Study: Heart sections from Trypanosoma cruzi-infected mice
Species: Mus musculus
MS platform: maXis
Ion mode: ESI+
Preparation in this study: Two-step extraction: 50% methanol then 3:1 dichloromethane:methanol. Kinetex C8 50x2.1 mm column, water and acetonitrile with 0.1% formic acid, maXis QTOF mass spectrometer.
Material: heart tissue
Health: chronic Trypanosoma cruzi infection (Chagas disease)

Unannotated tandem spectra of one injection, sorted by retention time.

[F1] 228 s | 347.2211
MAIN PEAKS (20-100%): 347.218 105.075 91.058 79.055
OTHER PEAKS (0-20%): 345.206 290.254 175.144 145.103 141.078 130.086 123.081 117.072 99.044 95.088

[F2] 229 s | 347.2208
MAIN PEAKS (20-100%): 347.219
OTHER PEAKS (0-20%): 283.029 254.101 155.087 143.086 119.090 117.069 96.953 95.048 92.057 91.057 81.074 79.056 78.049

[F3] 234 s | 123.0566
MAIN PEAKS (20-100%): 123.057 96.046 80.051
OTHER PEAKS (0-20%): 106.029 81.053 78.035

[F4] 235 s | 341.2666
MAIN PEAKS (20-100%): 341.266 280.268 198.136 133.103 113.028 105.072 93.072 81.072 79.057
OTHER PEAKS (0-20%): 182.197 179.150 133.065 119.087 91.055

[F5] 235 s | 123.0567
MAIN PEAKS (20-100%): 123.057 80.051
OTHER PEAKS (0-20%): 106.032 96.046 78.035

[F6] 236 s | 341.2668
MAIN PEAKS (20-100%): 341.266 130.983 81.073
OTHER PEAKS (0-20%): 298.276 297.338 291.236 277.216 233.157 144.984 141.147 133.067 121.979 116.062 106.051

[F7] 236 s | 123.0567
MAIN PEAKS (20-100%): 123.057 96.046 80.051
OTHER PEAKS (0-20%): 106.029 81.055 78.035

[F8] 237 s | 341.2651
MAIN PEAKS (20-100%): 341.267
OTHER PEAKS (0-20%): 173.999 171.022 170.991 161.006 159.080 156.884 154.065 132.975 121.105 119.059 114.127 91.055 81.071

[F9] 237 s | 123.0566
MAIN PEAKS (20-100%): 123.056 80.051
OTHER PEAKS (0-20%): 96.045 81.053 78.036

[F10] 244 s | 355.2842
MAIN PEAKS (20-100%): 355.286
OTHER PEAKS (0-20%): 191.002 189.015 187.009 174.989 172.990 171.000 160.995 142.983 142.074 132.997 131.001 103.947 98.098

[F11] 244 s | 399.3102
MAIN PEAKS (20-100%): 399.308
OTHER PEAKS (0-20%): 397.285 338.355 311.297 305.353 230.247 174.990 167.008 165.088 161.983 154.965 120.097 119.933 97.070

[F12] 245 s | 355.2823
MAIN PEAKS (20-100%): 355.280 91.056
OTHER PEAKS (0-20%): 268.923 235.212 199.033 189.133 152.004 142.988 118.971 118.000 117.063 101.061 83.088 81.071

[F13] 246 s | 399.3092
MAIN PEAKS (20-100%): 399.311
OTHER PEAKS (0-20%): 374.362 311.295 282.277 175.018 169.032 167.004 149.010 131.001 130.075 129.022 121.067 91.055 83.055

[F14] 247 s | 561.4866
MAIN PEAKS (20-100%): 561.485 559.410 133.105 121.101 105.074 95.085 93.073 91.056 83.087 81.071 79.055
OTHER PEAKS (0-20%): 165.165 147.122 109.104

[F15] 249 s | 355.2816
MAIN PEAKS (20-100%): 355.281
OTHER PEAKS (0-20%): 296.294 237.228 193.173 148.992 143.001 133.090 132.996 120.906 106.088 95.049 93.071 91.057 81.070

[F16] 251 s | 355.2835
MAIN PEAKS (20-100%): 355.283
OTHER PEAKS (0-20%): 297.183 176.993 171.008 161.114 155.146 129.071 127.041 123.117 118.080 93.071 86.098 81.071 79.055

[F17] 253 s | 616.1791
MAIN PEAKS (20-100%): 616.177 558.166 557.163 499.154 498.150 497.143
OTHER PEAKS (0-20%): 555.168 500.157 496.160 484.125 483.128 468.102 91.055

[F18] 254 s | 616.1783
MAIN PEAKS (20-100%): 616.177 558.167 557.166 499.153 498.150 497.143
OTHER PEAKS (0-20%): 559.163 555.164 500.158 496.154 484.137 483.132 468.104 91.056

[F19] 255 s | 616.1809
MAIN PEAKS (20-100%): 616.178 558.170 557.166 499.152 498.150 497.143 483.126
OTHER PEAKS (0-20%): 614.195 559.163 555.182 496.151 495.145 484.137

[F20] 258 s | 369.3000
MAIN PEAKS (20-100%): 367.351 367.229 159.119 133.103 131.088 129.071 117.073 105.073 95.085 93.073 91.056 81.072 79.055
OTHER PEAKS (0-20%): 173.134

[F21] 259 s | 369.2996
MAIN PEAKS (20-100%): 369.299 145.103 95.086
OTHER PEAKS (0-20%): 367.341 147.116 135.120 131.092 129.070 109.105 107.084 105.071 105.046 93.074 91.059

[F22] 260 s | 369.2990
MAIN PEAKS (20-100%): 369.298 145.104 95.089 93.071 91.056 81.072 79.055
OTHER PEAKS (0-20%): 157.105 147.118 143.085 133.106 131.091 96.070 92.058

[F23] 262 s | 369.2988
MAIN PEAKS (20-100%): 369.301 91.058
OTHER PEAKS (0-20%): 312.285 292.922 283.265 154.995 153.074 140.985 129.076 119.088 105.071 105.045 95.088 81.071

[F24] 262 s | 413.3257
MAIN PEAKS (20-100%): 413.326
OTHER PEAKS (0-20%): 411.308 287.317 256.272 247.920 207.020 184.075 160.114 159.085 132.992 119.088 107.091 105.068 91.056

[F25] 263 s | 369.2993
MAIN PEAKS (20-100%): 369.298 324.331 91.057
OTHER PEAKS (0-20%): 329.277 256.126 199.024 145.101 131.093 108.055 95.068 85.100 83.088 81.072 79.055

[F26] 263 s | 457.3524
MAIN PEAKS (20-100%): 457.350
OTHER PEAKS (0-20%): 455.769 455.327 441.382 208.952 200.107 182.033 163.963 152.967 134.997 123.083 105.070 95.088 91.054

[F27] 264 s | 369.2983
MAIN PEAKS (20-100%): 369.301 109.102 105.069 91.059 81.068 79.055
OTHER PEAKS (0-20%): 324.329 283.261 171.119 145.104 131.088 129.073 117.073 107.088

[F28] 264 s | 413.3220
MAIN PEAKS (20-100%): 413.325 91.057
OTHER PEAKS (0-20%): 411.111 268.266 197.892 193.011 174.027 172.965 169.913 169.035 154.021 93.072 86.099 80.063

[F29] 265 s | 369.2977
MAIN PEAKS (20-100%): 369.299 91.055 81.071
OTHER PEAKS (0-20%): 326.342 299.880 157.107 147.117 128.055 124.059 119.082 109.105 86.096 82.050 79.055

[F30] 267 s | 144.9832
MAIN PEAKS (20-100%): 131.963 121.968 85.041
OTHER PEAKS (0-20%): 133.961 123.964 116.973 103.946 98.950 94.943

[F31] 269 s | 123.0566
MAIN PEAKS (20-100%): 123.057 80.051
OTHER PEAKS (0-20%): 96.045 81.054 78.036

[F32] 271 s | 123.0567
MAIN PEAKS (20-100%): 123.057 96.046 80.051
OTHER PEAKS (0-20%): 106.031 105.047 83.061 81.055 78.035

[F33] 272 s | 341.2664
MAIN PEAKS (20-100%): 341.267 298.308 146.996
OTHER PEAKS (0-20%): 339.349 326.131 297.137 274.107 238.001 181.028 168.996 108.084 92.060 86.099 83.090

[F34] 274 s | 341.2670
MAIN PEAKS (20-100%): 341.267 92.061 87.028 81.073
OTHER PEAKS (0-20%): 298.306 263.259 202.056 188.994 171.135 171.007 154.135 141.023 129.114 91.059

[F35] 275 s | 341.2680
MAIN PEAKS (20-100%): 341.268 91.058 83.004
OTHER PEAKS (0-20%): 339.376 339.223 339.145 324.331 169.100 150.144 128.987 126.140 112.092 106.081 85.104

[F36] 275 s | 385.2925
MAIN PEAKS (20-100%): 385.292 383.319 91.054 81.071
OTHER PEAKS (0-20%): 383.274 326.191 241.200 241.010 217.111 185.039 162.058 129.067 117.070 86.099

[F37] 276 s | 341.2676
MAIN PEAKS (20-100%): 341.269 339.344 91.057 81.073
OTHER PEAKS (0-20%): 298.308 200.230 189.008 172.135 166.993 142.974 119.026 116.112 100.076 95.087

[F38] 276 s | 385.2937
MAIN PEAKS (20-100%): 385.295 383.313
OTHER PEAKS (0-20%): 383.278 269.227 241.174 197.116 162.084 146.974 123.057 122.068 107.084 95.053 91.056 81.071

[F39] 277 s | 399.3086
MAIN PEAKS (20-100%): 399.309
OTHER PEAKS (0-20%): 397.306 283.262 242.072 171.117 167.038 161.132 158.010 135.986 119.078 114.094 95.089 93.075 91.056

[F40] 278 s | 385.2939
MAIN PEAKS (20-100%): 385.298 383.322
OTHER PEAKS (0-20%): 313.124 185.027 160.122 156.999 156.105 139.080 135.079 134.109 115.962 95.050 91.057 83.088

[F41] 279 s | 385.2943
MAIN PEAKS (20-100%): 385.292 383.280
OTHER PEAKS (0-20%): 383.307 344.169 324.329 299.260 281.152 184.077 183.113 151.022 109.066 101.060 97.067 95.084

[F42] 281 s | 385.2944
MAIN PEAKS (20-100%): 385.296 383.317
OTHER PEAKS (0-20%): 311.859 223.043 221.894 201.029 143.093 138.981 132.100 110.086 109.106 109.068 104.973 82.042

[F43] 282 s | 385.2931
MAIN PEAKS (20-100%): 385.295 383.314
OTHER PEAKS (0-20%): 383.281 383.222 199.142 167.031 153.003 142.996 135.106 131.997 121.971 115.024 91.056 85.028

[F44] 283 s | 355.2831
MAIN PEAKS (20-100%): 355.285 91.056 83.090
OTHER PEAKS (0-20%): 353.264 300.170 295.202 284.298 197.135 184.073 148.119 100.112 95.053 93.072 88.077

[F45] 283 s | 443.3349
MAIN PEAKS (20-100%): 443.336 441.353 91.056
OTHER PEAKS (0-20%): 396.289 338.338 316.033 292.080 248.062 218.201 174.998 145.100 123.060 81.069 79.056

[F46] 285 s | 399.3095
MAIN PEAKS (20-100%): 399.310 397.323 81.070
OTHER PEAKS (0-20%): 397.260 311.298 272.134 183.122 173.929 107.088 105.047 98.986 91.056 83.088 79.056

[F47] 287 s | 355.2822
MAIN PEAKS (20-100%): 355.284 91.053
OTHER PEAKS (0-20%): 353.304 311.332 276.234 230.223 211.852 205.160 111.130 102.092 101.081 98.988 86.097 79.058

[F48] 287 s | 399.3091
MAIN PEAKS (20-100%): 399.307
OTHER PEAKS (0-20%): 397.326 397.293 380.335 360.968 351.187 311.295 297.297 296.299 294.315 288.281 159.087 109.100 78.973

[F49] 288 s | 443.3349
MAIN PEAKS (20-100%): 443.331 441.358
OTHER PEAKS (0-20%): 441.315 382.308 234.045 203.162 161.132 150.973 148.039 131.001 91.055 89.062 87.045 85.035

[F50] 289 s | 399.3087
MAIN PEAKS (20-100%): 399.311 397.331
OTHER PEAKS (0-20%): 338.346 297.149 296.292 176.989 151.006 147.120 121.106 105.071 91.057 87.044 81.073 79.057

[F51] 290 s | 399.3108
MAIN PEAKS (20-100%): 399.309 397.329
OTHER PEAKS (0-20%): 325.297 218.049 192.157 145.104 140.991 133.103 109.103 97.016 95.087 91.057 86.100 81.071

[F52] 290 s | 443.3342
MAIN PEAKS (20-100%): 443.336 441.357
OTHER PEAKS (0-20%): 441.280 441.227 230.025 216.178 184.071 167.123 164.008 149.097 145.005 143.007 91.055 81.070

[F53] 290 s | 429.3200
MAIN PEAKS (20-100%): 429.323 427.341 91.056
OTHER PEAKS (0-20%): 427.300 385.231 324.330 322.304 261.145 231.054 158.997 137.099 125.001 116.986 85.106

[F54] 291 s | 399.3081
MAIN PEAKS (20-100%): 399.309
OTHER PEAKS (0-20%): 397.321 384.342 311.297 296.293 226.079 149.025 135.085 131.003 125.003 106.066 98.985 91.054 79.055

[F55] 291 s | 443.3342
MAIN PEAKS (20-100%): 443.337 441.355
OTHER PEAKS (0-20%): 441.296 440.333 338.276 326.951 314.340 233.177 184.071 168.998 135.073 92.057 91.054 87.100

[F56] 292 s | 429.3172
MAIN PEAKS (20-100%): 429.320 427.344 91.056
OTHER PEAKS (0-20%): 427.299 427.248 311.298 288.227 272.289 237.046 179.063 165.090 155.087 109.104 81.068

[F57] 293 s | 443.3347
MAIN PEAKS (20-100%): 443.336 441.353
OTHER PEAKS (0-20%): 441.298 399.227 284.172 238.113 169.038 162.087 150.063 125.001 119.974 109.105 91.054 86.098

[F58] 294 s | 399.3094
MAIN PEAKS (20-100%): 399.311
OTHER PEAKS (0-20%): 397.330 311.293 269.311 236.124 215.026 184.075 161.098 107.085 98.932 95.086 83.087 81.072 79.056

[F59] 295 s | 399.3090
MAIN PEAKS (20-100%): 399.310
OTHER PEAKS (0-20%): 397.331 296.283 296.256 294.320 240.103 200.063 169.089 125.005 119.087 118.968 113.034 109.105 98.994

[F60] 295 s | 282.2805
MAIN PEAKS (20-100%): 265.184 253.139 239.236 172.967 135.120 134.096 121.092 111.083 97.073 86.062 84.044 81.063 79.049 74.939

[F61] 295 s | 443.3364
MAIN PEAKS (20-100%): 443.336 441.356
OTHER PEAKS (0-20%): 441.273 440.423 356.135 355.154 269.180 242.169 201.170 118.987 95.088 93.073 91.054 81.071

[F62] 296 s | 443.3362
MAIN PEAKS (20-100%): 443.335 441.356
OTHER PEAKS (0-20%): 271.205 252.148 239.099 228.117 190.172 186.137 184.073 169.989 151.149 147.104 102.097 91.055

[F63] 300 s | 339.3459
MAIN PEAKS (20-100%): 339.345 321.312 135.119 134.097 114.093 100.075 97.066 95.087 93.071 86.060 83.088 81.071 79.055
OTHER PEAKS (0-20%): 97.103

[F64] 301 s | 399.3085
MAIN PEAKS (20-100%): 399.308
OTHER PEAKS (0-20%): 397.321 338.346 324.326 311.300 296.300 283.258 195.123 169.051 149.061 146.098 92.060 91.056 81.070

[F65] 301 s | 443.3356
MAIN PEAKS (20-100%): 443.336
OTHER PEAKS (0-20%): 441.352 271.238 270.225 259.949 218.175 184.073 170.102 157.016 135.077 123.988 93.919 91.055 81.072

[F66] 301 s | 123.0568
MAIN PEAKS (20-100%): 123.057 96.046 80.051
OTHER PEAKS (0-20%): 83.061 78.036

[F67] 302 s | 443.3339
MAIN PEAKS (20-100%): 443.335
OTHER PEAKS (0-20%): 441.355 441.320 440.429 256.206 247.923 228.958 208.118 135.069 107.086 95.089 91.056 89.062 84.054

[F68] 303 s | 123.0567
MAIN PEAKS (20-100%): 123.057 96.046 80.051
OTHER PEAKS (0-20%): 106.030 83.062 81.055 78.035

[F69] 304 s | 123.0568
MAIN PEAKS (20-100%): 123.057 96.046 80.051
OTHER PEAKS (0-20%): 106.030 81.055 78.035

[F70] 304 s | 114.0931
MAIN PEAKS (20-100%): 114.093 92.950
OTHER PEAKS (0-20%): 109.012 102.946 98.008 91.002 79.053 74.939

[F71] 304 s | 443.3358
MAIN PEAKS (20-100%): 443.335 441.356
OTHER PEAKS (0-20%): 441.317 440.422 376.259 331.334 315.123 261.135 150.098 146.106 121.099 119.082 97.066 95.088

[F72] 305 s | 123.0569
MAIN PEAKS (20-100%): 123.057 80.052
OTHER PEAKS (0-20%): 107.062 96.046 83.063 81.053 78.035

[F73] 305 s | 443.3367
MAIN PEAKS (20-100%): 443.335
OTHER PEAKS (0-20%): 441.360 440.477 429.275 267.210 255.163 232.957 224.062 184.078 167.052 142.983 137.028 119.087 87.045

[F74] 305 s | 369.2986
MAIN PEAKS (20-100%): 369.303
OTHER PEAKS (0-20%): 367.236 257.154 199.032 158.105 129.070 126.093 116.106 95.090 93.072 92.061 91.055 87.068 81.071

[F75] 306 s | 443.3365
MAIN PEAKS (20-100%): 443.337
OTHER PEAKS (0-20%): 441.357 441.302 399.236 374.312 211.079 210.011 189.069 131.000 119.077 106.065 95.091 92.058 91.056

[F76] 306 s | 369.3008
MAIN PEAKS (20-100%): 369.300 161.134 96.067 91.056
OTHER PEAKS (0-20%): 330.192 226.154 224.242 173.110 149.111 145.103 105.074 96.084 95.088 81.071

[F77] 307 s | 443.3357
MAIN PEAKS (20-100%): 443.337 441.361
OTHER PEAKS (0-20%): 441.432 383.271 370.379 338.346 217.199 207.024 192.035 145.104 134.074 93.075 91.057 82.068

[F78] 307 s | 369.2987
MAIN PEAKS (20-100%): 369.299 161.133 105.074 91.056
OTHER PEAKS (0-20%): 232.059 183.047 173.136 147.123 133.099 119.087 117.074 108.982 95.086 94.073

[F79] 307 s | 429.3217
MAIN PEAKS (20-100%): 429.324 427.333 91.056
OTHER PEAKS (0-20%): 427.306 324.326 239.071 213.007 205.056 177.097 165.090 164.105 137.094 133.103 98.098

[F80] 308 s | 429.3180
MAIN PEAKS (20-100%): 429.318 427.342
OTHER PEAKS (0-20%): 288.113 261.134 173.096 167.004 165.090 159.118 149.097 136.929 116.987 110.106 95.086 91.055

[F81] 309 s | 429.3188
MAIN PEAKS (20-100%): 429.319 427.340
OTHER PEAKS (0-20%): 331.140 324.328 310.312 294.875 246.138 188.071 162.995 149.095 120.062 107.089 93.071 91.057

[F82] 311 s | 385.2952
MAIN PEAKS (20-100%): 385.297
OTHER PEAKS (0-20%): 383.321 383.276 248.987 229.107 185.088 141.073 135.089 134.076 125.000 100.077 93.074 92.055 81.072

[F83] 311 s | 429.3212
MAIN PEAKS (20-100%): 429.321 427.342 427.313
OTHER PEAKS (0-20%): 427.255 324.331 286.220 281.116 213.001 165.079 137.062 135.123 91.057 83.046 81.074

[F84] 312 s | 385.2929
MAIN PEAKS (20-100%): 385.297 383.314
OTHER PEAKS (0-20%): 383.282 370.306 248.220 245.206 225.145 131.127 125.004 106.071 97.063 91.055 86.035 81.073

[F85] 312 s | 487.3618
MAIN PEAKS (20-100%): 487.365 485.383
OTHER PEAKS (0-20%): 484.399 484.369 468.418 191.027 182.018 160.976 147.115 97.105 91.057 87.044 83.059 77.045

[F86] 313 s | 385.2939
MAIN PEAKS (20-100%): 385.296 383.321
OTHER PEAKS (0-20%): 383.281 383.240 324.300 282.287 211.144 135.115 120.046 111.088 108.082 92.060 91.058 90.879

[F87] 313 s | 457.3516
MAIN PEAKS (20-100%): 457.348 91.055
OTHER PEAKS (0-20%): 455.385 455.360 455.334 455.284 350.261 165.094 148.123 148.086 125.004 122.095 89.062 86.097

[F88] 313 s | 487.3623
MAIN PEAKS (20-100%): 487.361 485.384 91.056
OTHER PEAKS (0-20%): 484.373 467.345 398.305 306.168 268.270 260.137 235.106 197.097 195.145 162.982 95.087

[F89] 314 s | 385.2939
MAIN PEAKS (20-100%): 385.295
OTHER PEAKS (0-20%): 383.401 383.315 383.281 334.360 225.076 178.160 124.999 120.081 117.109 95.086 95.065 91.055 86.099

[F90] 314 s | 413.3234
MAIN PEAKS (20-100%): 413.324 91.056
OTHER PEAKS (0-20%): 411.726 411.349 284.165 283.253 228.943 189.002 163.111 162.121 155.010 148.033 105.071 100.083

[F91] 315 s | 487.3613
MAIN PEAKS (20-100%): 487.363 485.377
OTHER PEAKS (0-20%): 484.397 484.366 466.342 340.257 333.196 258.121 224.134 209.031 125.100 95.090 91.054 81.073
